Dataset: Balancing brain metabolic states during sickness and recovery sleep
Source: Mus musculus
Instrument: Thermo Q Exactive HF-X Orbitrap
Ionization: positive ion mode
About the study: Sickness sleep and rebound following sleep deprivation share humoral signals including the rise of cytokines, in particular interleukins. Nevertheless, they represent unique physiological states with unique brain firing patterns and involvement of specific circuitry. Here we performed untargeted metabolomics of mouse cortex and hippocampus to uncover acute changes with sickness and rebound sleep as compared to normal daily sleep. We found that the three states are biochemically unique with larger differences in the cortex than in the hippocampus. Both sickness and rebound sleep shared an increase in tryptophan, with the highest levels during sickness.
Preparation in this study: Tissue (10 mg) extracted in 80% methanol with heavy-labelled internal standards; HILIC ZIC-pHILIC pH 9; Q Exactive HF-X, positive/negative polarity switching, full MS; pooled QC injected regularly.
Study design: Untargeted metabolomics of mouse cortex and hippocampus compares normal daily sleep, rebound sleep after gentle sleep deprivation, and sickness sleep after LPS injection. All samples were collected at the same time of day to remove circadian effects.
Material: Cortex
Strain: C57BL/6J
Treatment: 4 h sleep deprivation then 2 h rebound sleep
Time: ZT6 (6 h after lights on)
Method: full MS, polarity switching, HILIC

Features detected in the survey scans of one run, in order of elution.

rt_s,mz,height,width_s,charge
695,492.8772,3.9e5,8,-
695,224.0762,2.7e5,7,-
696,104.0705,5.5e6,12,-
696,176.9903,1.7e6,10,-
696,333.9401,8.7e5,8,-
696,194.0195,6.8e5,12,-
696,74.0963,6.8e5,121,-
696,212.1198,3.9e5,11,-
697,316.9136,5.6e5,9,-
697,306.0750,3.1e5,10,-
698,98.9841,2.5e6,11,-
698,212.0893,5.3e5,35,-
698,710.2197,3.0e5,9,-
698,352.9513,3.0e5,20,-
700,176.9514,1.6e6,6,-
700,175.1441,1.0e6,11,1
700,176.9770,9.5e5,27,-
701,193.9755,6.4e5,9,-
702,193.9928,7.8e5,43,-
702,352.9221,7.4e5,28,-
702,212.0894,4.9e5,50,-
702,148.0967,3.6e5,483,-
703,464.0806,1.6e6,9,1
703,176.9526,1.5e6,10,-
703,95.9965,3.7e5,12,-
704,104.0705,5.4e6,8,-
704,124.0869,2.3e6,4,-
704,353.0024,3.5e5,8,-
705,176.9639,5.9e5,20,-
706,194.0196,5.5e5,27,-
707,98.9841,2.2e6,12,-
707,321.9123,9.0e5,20,1
707,88.2331,5.7e5,237,-
707,134.1175,5.0e5,12,-
707,334.9239,4.6e5,76,-
708,104.0705,5.5e6,8,-
708,275.9430,8.3e5,18,-
708,258.9165,4.8e5,19,-
708,434.8801,4.4e5,18,-
708,352.9884,4.4e5,11,-
708,152.0705,4.2e5,34,-
708,456.8495,2.7e5,18,-
710,135.1015,2.7e6,11,-
710,352.9242,6.3e5,12,-
710,193.9931,6.2e5,50,-
710,195.1226,4.2e5,90,-
713,193.9755,5.4e5,9,-
713,194.0029,5.4e5,61,-
714,135.1015,2.6e6,17,-
714,203.1501,1.9e6,12,1
714,406.1452,5.1e5,9,-
714,510.8879,3.3e5,47,-
716,104.0705,5.0e6,17,-
716,397.9200,3.8e5,67,-
717,523.9973,4.2e5,8,-
719,352.9878,4.1e5,16,-
719,212.1192,3.5e5,15,-
720,122.0811,2.3e6,8,-
720,176.9902,1.3e6,13,-
720,341.0029,7.6e5,9,-
721,516.9664,3.6e5,10,-
723,238.0238,4.9e5,15,-
724,98.9841,2.1e6,8,-
724,176.9514,1.1e6,9,-
726,212.0982,9.6e5,6,-
726,194.0037,5.3e5,7,-
726,176.9849,3.1e5,24,-
728,194.0843,3.9e6,13,-
728,176.9523,1.4e6,12,-
728,352.8810,4.1e5,18,-
728,212.0696,3.9e5,15,-
730,164.1280,1.8e6,13,1
731,98.9841,2.0e6,13,-
731,352.9475,5.6e5,25,-
731,95.9965,3.0e5,15,-
732,194.0844,3.8e6,4,-
732,352.9229,6.4e5,21,1
733,176.9672,1.2e6,29,-
733,84.0807,4.4e5,12,-
733,219.0009,3.9e5,33,-
734,124.0869,2.6e6,30,-
734,130.0862,1.0e6,12,-
736,176.9902,1.2e6,19,-
738,132.1018,2.6e6,37,-
738,86.0600,2.4e6,9,-
738,102.0913,7.9e5,19,-
738,193.9935,4.9e5,13,-
738,194.0194,4.6e5,50,-
738,212.1010,4.6e5,65,-
738,352.9880,4.0e5,55,-
739,122.0811,2.9e6,15,-
741,135.1015,2.6e6,13,-
741,352.9225,5.6e5,31,-
742,86.0600,2.6e6,10,-
742,98.9841,1.7e6,8,-
743,103.0865,1.4e6,13,-
743,401.8785,4.6e5,17,-
743,355.9089,2.7e5,18,-
747,122.0811,2.7e6,15,-
748,104.0705,5.4e6,24,-
748,176.9907,8.7e5,8,-
748,100.1120,4.0e5,21,-
749,132.1018,2.5e6,15,-
749,128.1069,2.3e6,15,-
749,352.9227,7.6e5,56,-
749,212.0897,6.2e5,30,-
751,193.9750,3.8e5,36,-
753,98.9841,1.7e6,13,-
754,194.0844,4.0e6,34,-
754,176.9513,9.8e5,24,-
754,191.1389,7.0e5,10,-
754,212.0689,3.4e5,37,-
756,114.0661,2.9e6,33,-
756,352.8789,3.7e5,36,-
757,352.9473,5.5e5,37,-
759,176.9670,1.5e6,17,-
759,352.9239,7.0e5,47,-
759,212.0891,5.7e5,24,-
759,193.9932,5.2e5,18,-
761,322.0763,2.4e6,9,1
761,95.9965,2.7e5,9,-
762,132.1018,2.2e6,13,-
762,116.0705,5.8e5,22,-
763,114.0661,2.8e6,10,-
763,133.0971,8.4e5,11,-
765,104.0705,5.0e6,12,-
766,161.1283,1.5e6,4,-
769,104.0705,5.2e6,8,-
769,144.1018,1.8e6,4,-
769,194.0026,3.8e5,27,1
770,171.1127,2.9e6,43,-
770,128.1069,2.2e6,24,-
770,124.0869,2.1e6,12,-
770,176.9899,1.0e6,16,-
770,212.1196,4.2e5,47,-
771,194.0844,4.1e6,8,-
771,72.0807,5.7e5,21,-
772,98.9841,1.6e6,6,-
772,176.9753,9.7e5,27,-
772,123.5941,4.8e5,10,-
772,352.9475,4.2e5,21,-
772,513.0557,3.0e5,11,-
772,84.0807,2.8e5,12,-
776,122.0811,2.8e6,30,-
776,176.9910,8.5e5,16,-
777,212.1006,4.1e5,27,-
777,255.0972,3.8e5,19,-
778,98.9841,1.5e6,7,-
778,150.0549,6.1e5,124,-
779,132.1018,2.5e6,15,-
779,137.0597,1.4e6,10,-
780,114.0661,2.7e6,13,1
781,104.0705,5.3e6,9,-
781,137.0709,3.3e6,8,1
782,137.0597,1.5e6,6,-
782,212.0701,3.9e5,25,-
782,352.8812,3.7e5,26,-
782,193.9759,3.6e5,24,-
782,119.0855,3.2e5,76,-
784,135.1015,2.6e6,10,-
784,176.9785,4.4e5,15,-
785,336.9146,4.3e5,10,-
786,194.0030,4.0e5,44,-
787,124.0869,2.0e6,25,-
788,198.9531,3.4e6,98,-
788,114.0662,3.0e6,26,-
788,122.0811,2.7e6,4,-
788,132.1019,2.5e6,12,-
789,154.0862,1.3e6,44,-
790,128.1069,2.1e6,25,-
790,152.0706,1.1e6,47,-
791,194.0845,3.5e6,11,-
791,728.8064,8.8e5,111,-
794,122.0810,2.4e6,4,-
794,137.0597,1.7e6,29,-
794,232.1654,4.2e5,12,-
795,176.9897,9.9e5,11,-
796,176.9668,9.7e5,20,-
796,352.9882,3.6e5,18,-
796,194.0192,3.6e5,15,-
796,212.1195,3.5e5,13,-
798,176.9909,9.4e5,10,-
799,194.0845,4.1e6,7,-
799,199.9872,2.4e6,8,-
799,176.9675,8.7e5,13,-
800,122.0811,3.0e6,20,-
800,135.1015,2.8e6,13,-
800,132.1019,2.4e6,24,-
802,124.0968,2.2e6,48,-
803,176.9523,9.5e5,13,-
803,352.9476,5.0e5,44,-
803,212.0701,3.8e5,12,-
803,352.8817,3.7e5,12,-
803,193.9761,3.6e5,12,-
803,167.1066,2.7e5,40,-
805,122.0813,2.8e6,11,-
805,124.0869,2.0e6,15,-
805,352.9230,5.2e5,21,-
807,130.0863,2.6e6,6,1
808,323.0764,4.5e5,11,-
